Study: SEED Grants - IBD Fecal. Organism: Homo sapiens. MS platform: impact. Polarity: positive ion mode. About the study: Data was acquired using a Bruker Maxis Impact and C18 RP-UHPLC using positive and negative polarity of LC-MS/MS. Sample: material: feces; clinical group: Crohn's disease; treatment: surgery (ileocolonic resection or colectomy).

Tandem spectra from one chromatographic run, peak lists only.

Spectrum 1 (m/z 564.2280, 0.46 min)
136.0737[13]
143.0710[12]
148.0732[14]
182.0775[14]
194.0801[9]
280.1189[35]
308.1137[39]
309.1135[11]
326.1230[100]
327.1250[14]

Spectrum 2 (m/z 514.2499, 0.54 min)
132.0999[13]
143.0684[11]
144.1011[7]
212.1284[8]
230.1380[44]
231.1417[8]
248.1475[10]
258.1327[36]
276.1435[100]
277.1476[18]

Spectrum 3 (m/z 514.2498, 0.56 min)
97.0287[5]
132.1003[8]
144.1019[8]
210.1127[6]
230.1382[38]
231.1392[6]
248.1486[9]
258.1329[43]
276.1443[100]
277.1466[15]

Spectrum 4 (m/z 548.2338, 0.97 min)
120.0794[17]
166.0876[19]
178.0875[10]
244.0988[13]
264.1239[31]
282.1315[10]
292.1196[50]
293.1200[11]
310.1294[100]
311.1343[22]

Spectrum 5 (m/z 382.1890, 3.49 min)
379.6719[29]
382.1874[100]

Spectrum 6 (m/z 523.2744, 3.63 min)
133.0874[6]
233.0671[4]
349.1876[4]
393.2088[4]
437.2286[4]
499.2577[4]
520.2631[40]
520.7672[20]
521.2745[15]
523.2726[100]

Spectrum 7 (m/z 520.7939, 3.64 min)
89.0599[100]
133.0849[58]
199.0964[44]
217.1058[49]
243.1211[70]
277.0998[44]
305.1545[62]
349.1772[74]
393.2108[55]
437.2300[53]

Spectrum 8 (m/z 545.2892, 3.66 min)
133.0844[5]
305.1546[3]
349.1826[3]
393.2108[3]
520.2593[4]
542.2769[42]
542.7780[29]
543.2779[13]
543.7786[4]
545.2859[100]

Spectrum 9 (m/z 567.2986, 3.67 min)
89.0585[5]
120.0793[4]
133.0860[5]
349.1828[6]
393.2091[7]
564.2888[33]
564.7889[19]
565.2910[10]
565.7955[4]
567.2994[100]

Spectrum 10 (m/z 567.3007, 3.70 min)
89.0596[3]
133.0842[5]
261.1286[4]
393.2112[3]
542.2780[5]
564.2892[34]
564.7916[23]
565.2920[13]
565.7964[4]
567.2988[100]

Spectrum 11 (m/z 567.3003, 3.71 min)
133.0862[3]
217.1036[3]
305.1568[2]
349.1856[3]
542.2739[3]
564.2906[36]
564.7924[19]
565.2924[12]
565.7988[2]
567.2997[100]

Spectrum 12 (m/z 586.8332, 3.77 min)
87.0425[30]
89.0600[42]
133.0863[100]
177.1101[54]
305.1583[45]
349.1851[71]
393.2055[49]
437.2336[51]
558.0158[34]
564.2856[33]
